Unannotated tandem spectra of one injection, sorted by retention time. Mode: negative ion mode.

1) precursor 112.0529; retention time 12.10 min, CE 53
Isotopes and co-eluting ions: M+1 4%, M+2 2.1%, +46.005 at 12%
{"productMz": [112.0531, 90.1319, 87.0721, 71.7544, 52.0395],
 "rel_int": [999, 42, 39, 36, 30]}

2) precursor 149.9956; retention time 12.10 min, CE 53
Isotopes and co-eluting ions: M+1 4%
{"productMz": [149.9970, 90.0209, 72.6609, 111.4054, 59.0697, 59.6751, 51.4876],
 "rel_int": [999, 681, 668, 652, 636, 603, 540]}

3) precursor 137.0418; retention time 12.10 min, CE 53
{"productMz": [92.0483, 91.9912, 74.0243, 137.0417, 59.0080],
 "rel_int": [999, 519, 342, 300, 199]}

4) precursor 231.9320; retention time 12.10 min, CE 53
{"productMz": [99.9268, 91.9923, 152.9218, 108.1242, 94.0500],
 "rel_int": [999, 256, 255, 237, 181]}

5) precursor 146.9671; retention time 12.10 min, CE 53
{"productMz": [61.9883, 121.8016, 95.2860, 76.7601, 88.0236, 77.7074, 52.3664, 74.1972, 52.4845, 75.0212],
 "rel_int": [999, 73, 62, 55, 55, 54, 51, 50, 50, 48]}

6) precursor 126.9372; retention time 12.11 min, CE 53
{"productMz": [82.9469, 78.6296, 51.7760, 55.3704, 64.9368],
 "rel_int": [999, 215, 210, 196, 184]}

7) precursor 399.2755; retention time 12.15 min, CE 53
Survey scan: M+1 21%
{"productMz": [112.9400, 97.1037, 172.1825, 71.0088, 94.0300],
 "rel_int": [999, 958, 931, 929, 825]}

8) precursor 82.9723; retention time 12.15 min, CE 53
{"productMz": [58.8771, 51.9627],
 "rel_int": [999, 919]}

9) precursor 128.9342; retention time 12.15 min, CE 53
{"productMz": [84.9437, 113.5707, 117.5285, 123.8074, 92.2328, 86.7087, 53.1189, 88.3754, 88.8247, 60.2297],
 "rel_int": [999, 187, 177, 176, 175, 170, 168, 165, 156, 153]}

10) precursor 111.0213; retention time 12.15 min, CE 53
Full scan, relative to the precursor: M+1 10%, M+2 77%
{"productMz": [78.9594, 111.0215],
 "rel_int": [999, 290]}

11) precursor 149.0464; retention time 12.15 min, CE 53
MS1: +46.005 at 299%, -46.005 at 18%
{"productMz": [91.9915, 134.0246, 71.0139, 92.1208],
 "rel_int": [999, 363, 347, 337]}

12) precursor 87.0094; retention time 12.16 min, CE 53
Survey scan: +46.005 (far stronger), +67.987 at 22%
{"productMz": [87.0094, 51.0987],
 "rel_int": [999, 254]}

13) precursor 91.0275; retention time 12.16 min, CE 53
{"productMz": [85.7819, 82.2241, 67.4621, 77.7209, 57.9978, 52.3234, 51.6619],
 "rel_int": [999, 900, 875, 842, 799, 758, 651]}

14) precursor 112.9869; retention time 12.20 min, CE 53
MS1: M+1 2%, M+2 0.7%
{"productMz": [68.9959],
 "rel_int": [999]}

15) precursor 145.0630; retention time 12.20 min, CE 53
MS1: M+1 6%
{"productMz": [101.0729, 145.0634, 91.9928, 58.0296, 105.9338, 52.9373],
 "rel_int": [999, 866, 593, 451, 427, 348]}

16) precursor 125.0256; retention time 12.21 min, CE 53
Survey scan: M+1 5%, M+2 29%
{"productMz": [91.9922, 66.9598, 83.0245, 102.9042],
 "rel_int": [999, 759, 740, 735]}

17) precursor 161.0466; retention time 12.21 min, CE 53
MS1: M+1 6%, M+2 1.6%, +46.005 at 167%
{"productMz": [118.3080, 150.8787, 63.8739, 99.7932, 63.7172, 121.1659, 139.2331, 81.5542, 71.9527, 71.5469, 51.8317],
 "rel_int": [999, 885, 790, 778, 774, 755, 753, 708, 687, 668, 644]}

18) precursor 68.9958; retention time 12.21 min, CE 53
{"productMz": [62.4483],
 "rel_int": [999]}

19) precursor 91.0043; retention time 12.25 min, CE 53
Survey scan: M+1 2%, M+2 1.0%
{"productMz": [81.2860, 68.9684, 64.7788, 52.0701],
 "rel_int": [999, 915, 894, 842]}

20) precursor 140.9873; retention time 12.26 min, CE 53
{"productMz": [91.9910, 82.0583, 96.9158, 95.0356],
 "rel_int": [999, 178, 171, 159]}

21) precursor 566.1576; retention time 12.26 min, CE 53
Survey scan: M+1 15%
{"productMz": [61.9883, 91.9927, 566.1607],
 "rel_int": [999, 90, 63]}

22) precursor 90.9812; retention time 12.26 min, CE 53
{"productMz": [70.8756, 68.5758, 60.8075, 73.2742, 51.4844, 54.4705],
 "rel_int": [999, 970, 862, 859, 746, 717]}

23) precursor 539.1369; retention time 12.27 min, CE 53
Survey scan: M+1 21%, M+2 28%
{"productMz": [539.1401, 462.1872, 110.0685, 477.0175, 96.0643, 60.0437, 89.8663],
 "rel_int": [999, 693, 605, 578, 551, 541, 539]}

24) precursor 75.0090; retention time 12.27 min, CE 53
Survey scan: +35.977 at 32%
{"productMz": [75.0090, 62.3970],
 "rel_int": [999, 77]}

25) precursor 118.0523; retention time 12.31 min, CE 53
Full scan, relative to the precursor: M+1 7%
{"productMz": [74.0248, 72.0093, 118.0524, 62.4964, 107.5794],
 "rel_int": [999, 457, 367, 178, 167]}

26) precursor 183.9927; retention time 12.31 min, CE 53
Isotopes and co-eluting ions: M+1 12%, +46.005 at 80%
{"productMz": [68.9958, 69.9992, 113.9903, 91.9911, 167.9915, 58.9475, 79.9823, 60.0183],
 "rel_int": [999, 716, 249, 183, 117, 116, 114, 109]}

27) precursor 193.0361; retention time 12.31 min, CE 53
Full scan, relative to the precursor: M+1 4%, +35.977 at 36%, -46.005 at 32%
{"productMz": [151.4763, 67.2818, 74.4903, 71.4995, 71.1302, 71.0140, 50.5770, 77.0224, 65.6996, 62.9551],
 "rel_int": [999, 968, 946, 906, 900, 894, 877, 818, 772, 768]}

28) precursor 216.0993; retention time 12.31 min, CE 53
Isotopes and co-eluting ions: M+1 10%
{"productMz": [88.0410, 91.9915, 204.7524, 212.5363, 147.3365, 59.2876, 57.0273, 51.5076],
 "rel_int": [999, 749, 584, 573, 564, 518, 515, 429]}

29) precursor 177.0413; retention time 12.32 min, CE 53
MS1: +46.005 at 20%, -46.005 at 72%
{"productMz": [170.6188, 138.6976, 72.3825, 132.0579, 58.5010, 81.0828, 62.5628, 69.8030],
 "rel_int": [999, 996, 984, 979, 931, 881, 835, 831]}

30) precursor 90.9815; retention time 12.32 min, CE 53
{"productMz": [80.7365, 82.6462, 79.7401, 79.4015],
 "rel_int": [999, 936, 888, 886]}

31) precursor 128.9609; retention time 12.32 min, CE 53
{"productMz": [84.9436, 71.2262, 91.3485, 51.1049, 53.4304],
 "rel_int": [999, 226, 221, 208, 176]}

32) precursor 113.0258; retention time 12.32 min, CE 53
{"productMz": [68.9958],
 "rel_int": [999]}

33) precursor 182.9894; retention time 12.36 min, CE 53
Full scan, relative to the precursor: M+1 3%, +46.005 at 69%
{"productMz": [68.9958, 112.9871],
 "rel_int": [999, 255]}

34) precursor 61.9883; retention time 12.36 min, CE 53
{"productMz": [61.9883],
 "rel_int": [999]}

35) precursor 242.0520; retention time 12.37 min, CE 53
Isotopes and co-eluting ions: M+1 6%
{"productMz": [61.9883],
 "rel_int": [999]}

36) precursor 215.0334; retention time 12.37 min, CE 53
{"productMz": [91.9921, 179.4599, 137.5718, 96.6697, 85.2097, 64.9453, 57.7560, 55.0403],
 "rel_int": [999, 523, 493, 483, 456, 442, 407, 384]}

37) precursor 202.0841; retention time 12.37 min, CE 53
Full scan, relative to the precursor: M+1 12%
{"productMz": [88.0410, 101.7198, 76.2790, 104.2876, 54.2156, 62.2435, 55.8475],
 "rel_int": [999, 758, 740, 699, 674, 673, 668]}

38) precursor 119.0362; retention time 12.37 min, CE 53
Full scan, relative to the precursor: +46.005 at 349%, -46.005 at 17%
{"productMz": [59.0138, 91.9897, 71.0145, 91.9948, 81.8684, 73.0993],
 "rel_int": [999, 458, 372, 362, 360, 290]}

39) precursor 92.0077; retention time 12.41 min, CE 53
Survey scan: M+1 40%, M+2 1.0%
{"productMz": [68.0155, 56.2536, 75.7094, 78.2096, 65.3764, 60.6681, 56.6325],
 "rel_int": [999, 963, 854, 852, 763, 743, 710]}

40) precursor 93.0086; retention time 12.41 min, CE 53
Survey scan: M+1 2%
{"productMz": [93.0102, 65.0145, 85.0007, 58.0083],
 "rel_int": [999, 894, 764, 624]}

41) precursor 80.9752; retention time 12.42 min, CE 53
{"productMz": [77.4772, 72.6238, 62.5559, 53.4071, 52.5425, 59.5248],
 "rel_int": [999, 931, 891, 823, 801, 765]}

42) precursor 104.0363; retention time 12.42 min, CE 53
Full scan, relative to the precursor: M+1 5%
{"productMz": [74.0249, 72.0093, 104.0365, 91.9921, 61.0776],
 "rel_int": [999, 481, 444, 102, 57]}

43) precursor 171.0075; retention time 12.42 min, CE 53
{"productMz": [78.9594, 91.9913],
 "rel_int": [999, 45]}

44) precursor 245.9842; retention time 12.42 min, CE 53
{"productMz": [61.9883, 217.9676, 93.9679, 225.9096],
 "rel_int": [999, 84, 75, 71]}

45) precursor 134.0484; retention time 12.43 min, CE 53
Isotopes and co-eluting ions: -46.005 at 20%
{"productMz": [134.0488, 107.0375, 99.0355, 110.0729, 121.9758, 60.0837],
 "rel_int": [999, 701, 216, 211, 207, 180]}

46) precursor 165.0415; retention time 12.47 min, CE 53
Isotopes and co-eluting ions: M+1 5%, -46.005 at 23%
{"productMz": [75.0090, 165.0420, 91.9918, 71.0140],
 "rel_int": [999, 529, 467, 292]}

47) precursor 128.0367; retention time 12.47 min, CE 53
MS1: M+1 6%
{"productMz": [128.0368, 91.9933, 73.4399, 58.1000, 51.4198, 63.2608, 97.9309],
 "rel_int": [999, 289, 248, 209, 190, 188, 187]}

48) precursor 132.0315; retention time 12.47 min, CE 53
{"productMz": [88.0412, 132.0312, 126.4803, 70.1756, 92.9304, 64.6938, 68.2076, 51.3023],
 "rel_int": [999, 405, 244, 223, 207, 203, 184, 178]}

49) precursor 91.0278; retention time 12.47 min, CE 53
{"productMz": [65.9128, 61.4653, 73.5161, 51.6870, 51.5401],
 "rel_int": [999, 948, 920, 850, 838]}

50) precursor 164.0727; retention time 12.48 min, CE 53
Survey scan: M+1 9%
{"productMz": [91.9906, 86.7079, 105.7024, 53.7950, 60.1914, 69.5712, 78.1907, 69.8114, 65.4637, 54.5098],
 "rel_int": [999, 541, 517, 495, 486, 477, 468, 465, 458, 440]}

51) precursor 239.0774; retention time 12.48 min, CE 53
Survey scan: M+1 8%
{"productMz": [78.9594, 124.4745, 206.7370, 68.4510],
 "rel_int": [999, 387, 356, 333]}

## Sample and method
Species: Mus musculus
Mass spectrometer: Thermo Q Exactive Orbitrap
Preparation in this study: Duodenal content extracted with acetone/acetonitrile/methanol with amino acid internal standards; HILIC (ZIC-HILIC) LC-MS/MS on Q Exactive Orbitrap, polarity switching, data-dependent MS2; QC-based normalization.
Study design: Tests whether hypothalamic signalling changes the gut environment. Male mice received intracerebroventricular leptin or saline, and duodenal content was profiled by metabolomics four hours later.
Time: 4 h after injection
Treatment: vehicle (saline)
Material: duodenum intestinal content
Run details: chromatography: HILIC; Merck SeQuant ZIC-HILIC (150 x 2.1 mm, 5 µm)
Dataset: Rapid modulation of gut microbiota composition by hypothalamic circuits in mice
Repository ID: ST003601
